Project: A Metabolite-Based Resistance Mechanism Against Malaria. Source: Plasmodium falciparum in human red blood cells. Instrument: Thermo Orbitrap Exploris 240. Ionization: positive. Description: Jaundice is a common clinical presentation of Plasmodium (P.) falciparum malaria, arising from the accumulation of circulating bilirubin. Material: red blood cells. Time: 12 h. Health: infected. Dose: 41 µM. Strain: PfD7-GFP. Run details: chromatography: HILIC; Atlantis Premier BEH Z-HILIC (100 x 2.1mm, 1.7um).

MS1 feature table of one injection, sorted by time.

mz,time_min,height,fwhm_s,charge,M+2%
858.2825,16.48,2.1e5,9,-,-
890.1752,16.48,1.9e5,21,-,-
887.5251,16.48,1.8e5,14,-,-
765.2528,16.48,1.5e5,7,-,-
714.6417,16.48,1.4e5,6,-,-
838.9981,16.49,5.0e5,11,2,-
891.2952,16.49,4.8e5,11,-,-
794.1029,16.49,2.9e5,4,-,-
796.6847,16.49,2.9e5,16,-,-
850.1126,16.49,2.9e5,27,-,-
802.2072,16.49,2.3e5,10,-,-
801.3648,16.49,2.1e5,11,-,-
850.5598,16.49,1.8e5,9,-,-
758.6512,16.49,1.6e5,7,-,-
847.7758,16.49,1.3e5,7,2,-
804.2565,16.49,1.1e5,6,-,-
888.2919,16.51,3.2e5,31,-,-
839.3323,16.51,3.0e5,6,-,-
840.0539,16.51,2.5e5,25,-,-
848.0511,16.51,2.1e5,10,-,-
888.9991,16.51,1.6e5,6,-,-
845.7179,16.51,1.6e5,13,-,-
139.1227,16.51,1.2e5,7,-,-
794.8405,16.52,4.1e5,10,-,-
797.7367,16.52,3.3e5,28,-,-
794.5779,16.52,2.9e5,9,-,-
896.7586,16.52,2.3e5,11,-,-
837.9973,16.52,2.0e5,9,2,-
837.2743,16.52,1.8e5,8,-,-
759.0481,16.52,1.0e5,6,-,-
756.4502,16.54,3.8e5,6,2,-
844.6078,16.54,3.7e5,13,-,-
721.4783,16.54,3.2e5,8,-,-
857.4683,16.54,3.2e5,31,-,-
889.5865,16.54,3.1e5,12,-,-
839.1644,16.54,2.7e5,33,3,-
756.5002,16.54,2.7e5,9,-,-
795.4196,16.54,2.4e5,32,-,-
889.4083,16.54,2.2e5,30,-,-
897.1099,16.54,1.5e5,6,-,-
721.2402,16.55,5.9e5,5,-,-
721.5263,16.55,3.8e5,14,-,-
800.1551,16.55,3.7e5,18,-,-
891.4698,16.55,3.5e5,17,-,-
839.6098,16.55,3.5e5,15,-,-
800.3652,16.55,3.0e5,5,-,-
891.5282,16.55,3.0e5,5,-,-
887.8220,16.55,2.8e5,6,-,-
779.4260,16.55,2.3e5,8,-,-
837.8865,16.55,2.0e5,20,2,-
795.4732,16.55,1.9e5,9,-,-
886.5272,16.55,1.4e5,7,-,-
800.8890,16.55,1.1e5,7,-,-
836.9976,16.55,1.1e5,5,-,-
889.9405,16.57,5.2e5,7,-,-
797.8947,16.57,4.6e5,30,-,-
842.1658,16.57,4.1e5,20,1,-
840.8874,16.57,2.9e5,20,-,-
805.5286,16.57,2.7e5,10,-,-
799.8395,16.57,2.7e5,16,-,-
799.7345,16.57,2.4e5,22,-,-
837.4422,16.57,2.4e5,7,-,-
813.0570,16.57,2.3e5,15,-,-
794.8946,16.57,2.3e5,11,-,-
795.5789,16.57,2.3e5,7,-,-
805.7914,16.57,2.2e5,15,-,-
847.9955,16.57,2.2e5,15,-,-
837.2188,16.57,1.9e5,6,-,-
756.6991,16.57,1.6e5,10,-,-
762.3482,16.57,1.5e5,25,-,-
799.1059,16.58,5.1e5,6,-,-
756.6003,16.58,2.8e5,20,-,-
802.4693,16.58,2.6e5,5,-,-
894.4088,16.58,1.9e5,18,-,-
800.4192,16.58,1.8e5,6,-,-
795.7357,16.58,1.6e5,5,-,-
890.2933,16.58,1.5e5,14,-,-
838.6100,16.60,3.4e5,10,-,-
844.7191,16.60,3.3e5,17,-,-
897.8171,16.60,2.6e5,8,-,-
858.3369,16.60,2.3e5,11,-,-
885.6865,16.60,2.1e5,13,-,-
896.3485,16.60,1.8e5,26,-,-
885.4641,16.60,1.7e5,9,-,-
889.7045,16.61,4.3e5,23,-,-
894.4672,16.61,4.1e5,8,-,-
840.1094,16.61,3.3e5,11,-,-
847.9401,16.61,2.4e5,9,-,-
798.9997,16.61,2.2e5,12,-,-
887.6451,16.61,2.0e5,15,-,-
849.4383,16.61,1.9e5,12,-,-
890.2341,16.61,1.5e5,8,-,-
798.4731,16.63,5.9e5,19,-,-
889.8222,16.63,5.6e5,14,-,-
723.3836,16.63,2.8e5,7,-,-
795.9461,16.63,2.5e5,27,-,-
848.9975,16.63,1.9e5,15,3,-
845.3842,16.63,1.8e5,7,-,-
758.2992,16.64,4.2e5,21,-,-
845.3293,16.64,2.4e5,14,-,-
839.4419,16.64,2.3e5,6,3,-
805.4745,16.64,2.2e5,5,-,-
848.1060,16.64,1.9e5,6,-,-
798.5783,16.66,5.5e5,15,-,-
842.9435,16.66,5.2e5,12,-,-
228.1954,16.66,4.4e5,164,-,-
798.7354,16.66,4.2e5,5,-,-
892.5281,16.66,3.9e5,8,-,-
850.3903,16.66,3.8e5,18,-,-
848.6611,16.66,3.1e5,6,-,-
842.9987,16.66,2.9e5,17,-,-
794.9464,16.66,2.8e5,11,-,-
800.6827,16.66,2.8e5,6,-,-
891.4099,16.66,2.8e5,28,-,-
800.2607,16.66,2.7e5,13,-,-
894.8195,16.66,2.5e5,18,-,-
760.6977,16.66,2.2e5,9,-,-
845.0522,16.67,5.1e5,16,-,-
844.9977,16.67,4.8e5,14,-,-
757.6517,16.67,4.3e5,12,2,-
839.5532,16.67,3.4e5,10,-,-
723.1916,16.67,3.2e5,12,-,-
172.1329,16.67,3.0e5,199,-,-
805.3666,16.67,2.5e5,17,-,-
794.6291,16.67,2.5e5,19,-,-
892.4691,16.67,2.4e5,19,-,-
800.7875,16.67,2.4e5,13,-,-
760.7502,16.67,2.4e5,6,-,-
887.9378,16.67,2.1e5,49,-,-
272.9413,16.67,2.0e5,14,-,-
887.5228,16.67,1.8e5,11,-,-
837.4982,16.67,1.6e5,5,-,-
893.1157,16.69,5.0e5,8,-,-
799.6306,16.69,4.8e5,7,-,-
849.0520,16.69,3.2e5,16,-,-
885.7985,16.69,3.2e5,9,-,-
844.1633,16.69,3.1e5,15,-,-
759.7509,16.69,3.0e5,8,-,-
850.2233,16.69,2.8e5,13,-,-
759.6512,16.69,2.8e5,44,1,-
802.4180,16.69,2.8e5,9,-,-
805.4214,16.69,2.7e5,9,-,-
804.0469,16.69,2.3e5,7,-,-
801.9459,16.69,2.3e5,9,-,-
146.0296,16.69,2.1e5,6,-,-
849.2183,16.69,2.1e5,6,-,-
798.8414,16.69,2.0e5,8,-,-
123.0401,16.69,1.9e5,7,-,-
898.1125,16.69,1.5e5,6,-,-
128.0191,16.71,5.6e5,12,-,-
893.5267,16.71,5.2e5,15,-,-
894.6423,16.71,4.8e5,9,-,-
800.7343,16.71,4.8e5,9,1,-
847.7727,16.71,4.7e5,9,1,-
759.6011,16.71,4.5e5,25,-,-
845.1087,16.71,4.1e5,10,-,-
892.4099,16.71,4.1e5,10,-,-
890.0580,16.71,3.5e5,17,-,-
847.5518,16.71,3.4e5,7,-,-
800.4186,16.71,3.4e5,13,-,-
846.4414,16.71,3.0e5,12,-,-
848.8296,16.71,2.9e5,10,-,-
800.2083,16.71,2.8e5,26,-,-
722.4301,16.71,2.8e5,8,-,-
804.4175,16.71,2.7e5,12,-,-
837.2714,16.71,2.2e5,11,-,-
806.7882,16.71,2.0e5,7,-,-
837.1079,16.71,1.9e5,13,-,-
309.9741,16.71,1.6e5,7,-,-
853.9891,16.71,1.4e5,8,-,-
759.5003,16.72,5.8e5,12,-,-
800.6299,16.72,4.9e5,9,1,-
893.6444,16.72,4.7e5,8,-,-
758.5002,16.72,4.4e5,14,-,-
801.8392,16.72,4.0e5,7,-,-
893.5862,16.72,3.9e5,19,-,-
337.9690,16.72,3.3e5,9,-,-
845.2208,16.72,3.3e5,14,-,-
889.5861,16.72,3.2e5,20,-,-
798.6841,16.72,3.0e5,19,-,-
845.4393,16.72,2.6e5,15,-,-
192.0615,16.72,2.6e5,10,-,-
94.0449,16.72,2.3e5,8,-,-
896.0545,16.72,2.3e5,8,-,-
887.2921,16.72,2.0e5,9,-,-
847.6618,16.72,1.8e5,6,-,-
806.6843,16.72,1.8e5,8,-,-
250.9602,16.72,1.7e5,17,-,-
73.5317,16.72,1.6e5,7,-,-
843.9426,16.74,5.7e5,13,-,-
223.9887,16.74,5.7e5,9,-,-
843.9979,16.74,4.8e5,12,-,-
241.9993,16.74,4.8e5,9,-,-
891.5870,16.74,3.8e5,22,-,-
797.6852,16.74,3.4e5,9,-,-
843.1652,16.74,3.1e5,6,-,-
804.2065,16.74,2.8e5,12,-,-
894.7601,16.74,2.7e5,14,-,-
722.3333,16.74,2.6e5,6,-,-
847.4945,16.74,2.3e5,11,-,-
